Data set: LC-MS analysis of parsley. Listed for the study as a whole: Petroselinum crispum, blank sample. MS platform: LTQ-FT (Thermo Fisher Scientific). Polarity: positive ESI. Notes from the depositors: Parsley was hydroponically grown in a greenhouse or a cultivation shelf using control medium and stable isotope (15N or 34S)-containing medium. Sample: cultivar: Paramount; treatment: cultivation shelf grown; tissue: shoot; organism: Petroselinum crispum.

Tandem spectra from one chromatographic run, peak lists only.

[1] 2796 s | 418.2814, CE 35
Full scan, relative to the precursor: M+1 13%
208.053   13 | 226.935   19 | 228.098   24 | 266.148   29 | 335.326   28 | 357.959   29 | 359.303   17 | 374.379   100 | 382.436   18 | 388.320   41 | 400.261   65 | 401.406   39 | 404.098   14 | 409.304   18

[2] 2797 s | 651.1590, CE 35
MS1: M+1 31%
271.062   100 | 272.194   3 | 433.104   30 | 434.165   1 | 489.090   4 | 519.179   13 | 520.283   1 | 565.122   2 | 633.281   1

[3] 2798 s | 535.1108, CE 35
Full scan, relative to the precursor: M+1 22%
287.140   100 | 288.100   36 | 449.105   22 | 450.113   13 | 491.113   5 | 492.259   2 | 517.159   2 | 518.232   2

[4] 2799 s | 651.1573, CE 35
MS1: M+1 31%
271.115   100 | 433.137   33 | 489.153   5 | 519.139   9 | 565.201   1

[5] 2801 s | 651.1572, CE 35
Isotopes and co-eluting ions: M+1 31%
271.131   100 | 433.125   32 | 489.130   5 | 519.158   6 | 565.219   1

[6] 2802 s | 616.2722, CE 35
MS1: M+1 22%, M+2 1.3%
320.159   22 | 321.158   3 | 338.171   100 | 486.200   3

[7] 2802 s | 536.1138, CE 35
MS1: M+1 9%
287.118   100 | 288.102   53 | 449.055   19 | 450.188   20 | 491.173   4 | 492.247   4 | 517.196   2 | 518.209   3

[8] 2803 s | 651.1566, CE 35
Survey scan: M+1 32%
271.085   100 | 272.166   67 | 273.063   59 | 433.118   16 | 434.317   20 | 435.265   32 | 477.273   2 | 491.275   10 | 519.331   3 | 520.141   2 | 521.226   11 | 567.356   3 | 634.625   2 | 635.477   2

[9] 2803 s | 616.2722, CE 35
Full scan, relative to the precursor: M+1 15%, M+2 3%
320.201   23 | 321.280   2 | 338.193   100 | 486.206   2

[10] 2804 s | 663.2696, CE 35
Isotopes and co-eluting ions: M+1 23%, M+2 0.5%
271.148   5 | 500.297   4 | 508.447   3 | 538.566   3 | 541.356   5 | 557.402   3 | 577.197   4 | 601.261   22 | 615.274   10 | 619.283   18 | 627.301   13 | 631.332   9 | 644.633   22 | 645.292   100

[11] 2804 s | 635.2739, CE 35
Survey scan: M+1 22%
303.306   3 | 317.115   2 | 329.295   2 | 464.369   5 | 555.308   4 | 556.395   2 | 571.441   2 | 573.243   3 | 582.564   2 | 589.331   2 | 591.393   7 | 598.707   3 | 599.379   17 | 617.253   100

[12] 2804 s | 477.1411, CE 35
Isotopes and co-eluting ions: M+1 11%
229.166   84 | 241.190   46 | 253.133   100 | 271.204   66 | 295.150   48 | 313.200   12 | 319.342   12 | 337.193   19 | 423.218   36 | 431.470   14 | 441.196   45 | 448.189   11 | 459.340   82 | 460.301   12

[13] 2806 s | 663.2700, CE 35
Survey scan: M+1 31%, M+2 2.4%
397.375   4 | 500.411   4 | 577.319   3 | 600.758   8 | 601.395   29 | 615.246   7 | 619.226   14 | 627.395   13 | 630.837   4 | 631.454   9 | 644.044   3 | 644.658   34 | 645.289   100 | 653.660   3

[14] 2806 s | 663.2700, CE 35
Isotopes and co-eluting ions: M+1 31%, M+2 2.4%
486.293   6 | 487.380   5 | 499.437   7 | 500.146   17 | 525.715   7 | 551.154   5 | 590.607   5 | 601.327   9 | 602.379   20 | 616.269   20 | 619.423   13 | 620.195   7 | 645.387   61 | 646.227   100

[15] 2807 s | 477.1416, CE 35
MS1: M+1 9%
229.137   60 | 241.110   31 | 253.146   39 | 271.190   58 | 295.274   14 | 301.238   11 | 313.296   21 | 319.390   13 | 337.169   34 | 379.360   15 | 396.175   9 | 423.151   22 | 441.134   61 | 459.178   100

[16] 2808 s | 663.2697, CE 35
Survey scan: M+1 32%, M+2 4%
397.077   2 | 457.277   1 | 487.136   3 | 600.753   2 | 601.360   24 | 602.481   2 | 612.958   1 | 614.074   2 | 615.297   9 | 619.492   10 | 627.336   12 | 631.376   4 | 644.381   18 | 645.258   100

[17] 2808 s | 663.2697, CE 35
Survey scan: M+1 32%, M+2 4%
438.215   6 | 487.517   5 | 577.151   5 | 581.970   6 | 588.117   13 | 602.301   6 | 613.491   8 | 616.320   10 | 618.163   7 | 619.480   22 | 620.410   19 | 628.309   9 | 645.106   45 | 646.219   100

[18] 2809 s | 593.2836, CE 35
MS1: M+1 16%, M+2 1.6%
264.969   17 | 309.340   13 | 349.183   11 | 411.141   18 | 460.071   13 | 482.748   10 | 506.332   14 | 549.136   33 | 551.263   13 | 557.255   17 | 564.810   15 | 575.244   100 | 578.520   11 | 583.972   11

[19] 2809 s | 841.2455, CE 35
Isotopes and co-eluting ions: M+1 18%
271.100   45 | 313.147   5 | 591.245   2 | 609.379   6 | 627.240   17 | 645.273   47 | 663.219   83 | 709.147   100 | 709.812   2 | 759.363   9 | 777.318   17 | 795.190   72 | 822.257   4 | 823.433   5

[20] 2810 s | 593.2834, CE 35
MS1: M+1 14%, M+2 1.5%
255.295   19 | 386.320   14 | 417.426   11 | 440.854   14 | 473.402   30 | 495.914   18 | 512.585   16 | 525.356   10 | 548.107   12 | 549.227   57 | 557.231   49 | 564.511   10 | 565.909   10 | 575.243   100

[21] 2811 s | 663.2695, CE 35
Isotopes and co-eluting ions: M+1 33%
479.027   8 | 506.238   7 | 515.665   6 | 517.274   5 | 588.350   6 | 601.433   6 | 602.408   36 | 615.796   6 | 616.440   12 | 619.368   10 | 620.544   17 | 628.173   15 | 645.226   80 | 646.293   100

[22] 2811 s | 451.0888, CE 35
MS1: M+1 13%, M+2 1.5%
159.096   1 | 202.989   100 | 230.841   4 | 432.328   2 | 433.330   3 | 434.333   1

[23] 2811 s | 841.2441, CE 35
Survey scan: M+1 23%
271.081   37 | 313.092   3 | 591.174   2 | 609.321   7 | 627.280   17 | 645.270   38 | 662.639   3 | 663.243   73 | 709.152   100 | 777.359   13 | 795.109   73 | 805.056   4 | 822.333   7 | 823.294   4

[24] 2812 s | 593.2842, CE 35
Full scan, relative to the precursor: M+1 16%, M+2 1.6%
255.217   26 | 271.194   9 | 309.257   11 | 390.415   9 | 416.834   13 | 418.961   11 | 440.378   8 | 527.546   16 | 547.019   10 | 549.276   44 | 554.249   12 | 575.398   100 | 577.071   14 | 584.373   8

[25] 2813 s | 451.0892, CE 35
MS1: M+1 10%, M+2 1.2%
158.940   1 | 175.030   1 | 202.993   100 | 231.146   2 | 390.268   1 | 432.310   2 | 433.212   1

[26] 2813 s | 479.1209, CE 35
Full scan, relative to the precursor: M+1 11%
313.308   2 | 317.199   100 | 339.368   1 | 363.325   1 | 388.349   1 | 397.379   2 | 404.224   3 | 433.255   2 | 434.360   10 | 435.475   2 | 443.105   2 | 451.173   1 | 460.371   6 | 461.176   6

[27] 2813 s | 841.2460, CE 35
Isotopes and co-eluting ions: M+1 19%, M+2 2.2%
271.081   60 | 313.188   8 | 591.336   5 | 609.360   7 | 627.284   20 | 645.315   58 | 663.185   100 | 691.335   4 | 709.229   100 | 759.074   5 | 777.218   22 | 795.229   82 | 822.203   9 | 823.353   12

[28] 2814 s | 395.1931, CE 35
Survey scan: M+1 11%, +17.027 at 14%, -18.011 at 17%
147.166   25 | 149.131   8 | 295.296   5 | 302.066   5 | 316.680   5 | 335.339   6 | 341.253   13 | 359.226   7 | 361.274   5 | 368.924   5 | 370.656   9 | 376.432   26 | 377.317   100 | 378.337   6

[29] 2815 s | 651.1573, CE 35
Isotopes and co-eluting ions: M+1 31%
271.073   100 | 433.099   24 | 489.133   3 | 519.180   13 | 565.131   2

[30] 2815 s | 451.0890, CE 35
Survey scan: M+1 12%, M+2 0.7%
158.988   1 | 175.069   2 | 203.074   100 | 231.040   4 | 365.199   1 | 390.305   2 | 432.310   1 | 433.297   2

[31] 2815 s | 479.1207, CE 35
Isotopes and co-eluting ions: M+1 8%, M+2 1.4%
229.125   1 | 230.219   2 | 231.200   2 | 284.308   2 | 299.175   2 | 317.181   100 | 354.376   1 | 392.294   2 | 424.311   1 | 435.181   10 | 442.464   3 | 451.145   6 | 460.523   12 | 461.319   8

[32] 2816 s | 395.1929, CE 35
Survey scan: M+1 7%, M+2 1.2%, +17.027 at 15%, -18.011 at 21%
146.926   29 | 148.935   8 | 173.101   7 | 186.996   8 | 187.985   8 | 287.009   7 | 349.317   12 | 351.217   13 | 361.003   7 | 362.894   7 | 367.227   12 | 377.155   100 | 378.266   16 | 386.337   15

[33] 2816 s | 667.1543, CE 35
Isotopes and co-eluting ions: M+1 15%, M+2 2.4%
271.090   52 | 287.147   30 | 475.143   2 | 517.285   4 | 519.236   31 | 535.198   25 | 563.127   5 | 581.241   4 | 600.411   2 | 604.342   3 | 630.272   3 | 635.353   3 | 648.442   28 | 649.276   100

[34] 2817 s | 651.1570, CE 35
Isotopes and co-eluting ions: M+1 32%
271.122   100 | 433.108   21 | 489.176   2 | 519.151   20 | 565.249   2

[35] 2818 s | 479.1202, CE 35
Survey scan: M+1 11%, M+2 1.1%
239.104   3 | 281.276   3 | 303.262   5 | 317.173   100 | 347.366   3 | 375.044   3 | 393.688   3 | 417.511   3 | 434.090   7 | 435.141   16 | 439.479   2 | 460.364   8 | 461.323   10 | 469.915   3

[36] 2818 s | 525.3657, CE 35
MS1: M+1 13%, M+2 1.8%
274.114   8 | 345.291   19 | 359.143   9 | 363.159   10 | 439.358   11 | 465.131   8 | 479.072   33 | 481.277   56 | 482.539   16 | 489.006   18 | 493.345   25 | 498.368   13 | 507.096   100 | 507.777   8

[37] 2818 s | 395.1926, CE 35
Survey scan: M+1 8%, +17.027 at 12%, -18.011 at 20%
115.000   6 | 146.973   14 | 229.105   6 | 277.125   7 | 290.363   7 | 307.310   13 | 334.976   13 | 337.332   7 | 349.235   19 | 359.335   9 | 367.182   11 | 374.331   8 | 377.265   100 | 378.095   8

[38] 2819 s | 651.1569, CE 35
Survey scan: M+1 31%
271.087   100 | 433.139   19 | 475.252   2 | 489.226   2 | 519.212   27 | 565.140   3 | 633.419   1

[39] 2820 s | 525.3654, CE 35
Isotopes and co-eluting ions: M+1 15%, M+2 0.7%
289.276   16 | 325.246   8 | 331.127   16 | 341.027   8 | 343.063   9 | 359.997   9 | 436.294   10 | 438.255   9 | 481.335   83 | 489.407   25 | 494.496   8 | 497.257   8 | 507.385   100 | 516.057   13

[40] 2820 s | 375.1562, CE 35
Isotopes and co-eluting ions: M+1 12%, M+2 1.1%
166.022   3 | 204.084   1 | 210.095   2 | 343.090   100 | 357.089   13

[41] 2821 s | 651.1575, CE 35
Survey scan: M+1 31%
271.126   100 | 272.102   4 | 403.345   1 | 433.142   17 | 475.163   2 | 489.282   2 | 519.192   41 | 520.197   3 | 565.127   5 | 633.259   1

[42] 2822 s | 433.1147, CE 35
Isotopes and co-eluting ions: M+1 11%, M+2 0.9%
271.081   100

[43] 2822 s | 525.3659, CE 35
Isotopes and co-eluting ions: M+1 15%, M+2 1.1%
289.137   10 | 309.942   14 | 331.213   15 | 343.191   8 | 349.066   14 | 353.254   9 | 360.354   12 | 393.406   13 | 443.533   9 | 481.411   25 | 489.236   23 | 493.384   24 | 507.277   100 | 508.161   20

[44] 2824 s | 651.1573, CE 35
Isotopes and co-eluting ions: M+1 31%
271.119   100 | 272.138   2 | 403.317   1 | 433.166   15 | 475.195   2 | 489.282   2 | 519.175   38 | 520.264   1 | 565.083   4 | 633.207   1

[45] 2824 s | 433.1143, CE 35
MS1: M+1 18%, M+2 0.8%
271.077   100

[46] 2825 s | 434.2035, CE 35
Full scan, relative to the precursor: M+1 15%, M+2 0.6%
271.099   85 | 272.100   100

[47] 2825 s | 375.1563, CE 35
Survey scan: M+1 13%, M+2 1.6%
166.078   2 | 210.038   2 | 343.080   100 | 357.225   10

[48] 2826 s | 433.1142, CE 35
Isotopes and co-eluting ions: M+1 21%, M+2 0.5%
271.102   100

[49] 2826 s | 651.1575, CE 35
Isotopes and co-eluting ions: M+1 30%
271.122   100 | 272.217   2 | 403.228   1 | 433.131   14 | 475.201   2 | 489.222   1 | 519.161   40 | 520.230   2 | 565.126   4 | 633.178   1

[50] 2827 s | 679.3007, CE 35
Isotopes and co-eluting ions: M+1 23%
371.292   2 | 464.400   4 | 490.260   4 | 508.298   4 | 522.259   100 | 523.299   8 | 526.203   3 | 611.349   5 | 619.337   2 | 629.275   10 | 643.279   42 | 646.225   2 | 647.387   35 | 661.293   23

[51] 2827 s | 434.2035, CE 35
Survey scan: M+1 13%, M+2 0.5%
271.090   72 | 272.076   100

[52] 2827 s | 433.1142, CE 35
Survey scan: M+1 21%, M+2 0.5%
271.075   100 | 272.155   4

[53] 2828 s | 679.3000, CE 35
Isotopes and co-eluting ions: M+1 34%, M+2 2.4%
371.394   3 | 464.369   5 | 490.350   5 | 508.334   4 | 522.267   100 | 523.302   8 | 524.343   2 | 611.312   6 | 619.340   2 | 629.277   11 | 643.254   41 | 647.285   36 | 660.550   3 | 661.330   22

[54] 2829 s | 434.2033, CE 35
271.080   59 | 272.093   100

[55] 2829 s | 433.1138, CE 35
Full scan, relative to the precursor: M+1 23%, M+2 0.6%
271.078   100 | 272.077   2

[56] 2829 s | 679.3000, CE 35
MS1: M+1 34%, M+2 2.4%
464.336   4 | 490.308   4 | 508.212   5 | 522.331   100 | 523.319   8 | 611.288   4 | 619.293   3 | 629.321   11 | 643.305   45 | 644.282   6 | 647.287   41 | 648.388   7 | 661.277   26 | 662.293   3

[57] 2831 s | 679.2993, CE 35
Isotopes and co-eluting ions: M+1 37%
371.360   3 | 464.382   5 | 490.338   4 | 508.296   4 | 522.348   100 | 523.315   3 | 526.208   3 | 611.372   4 | 619.361   3 | 629.321   11 | 643.319   45 | 647.296   40 | 648.360   3 | 661.264   27

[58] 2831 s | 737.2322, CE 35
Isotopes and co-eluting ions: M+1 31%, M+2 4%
271.086   100 | 313.192   1 | 433.098   53 | 557.112   1 | 575.184   11 | 718.424   1 | 719.400   2

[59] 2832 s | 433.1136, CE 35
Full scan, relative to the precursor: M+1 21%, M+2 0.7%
271.095   100 | 272.107   2

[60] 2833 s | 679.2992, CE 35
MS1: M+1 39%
371.268   3 | 464.335   5 | 490.302   4 | 508.233   4 | 522.297   100 | 523.291   5 | 526.214   3 | 611.328   5 | 629.323   12 | 643.326   44 | 644.367   3 | 647.325   38 | 648.359   5 | 661.264   28
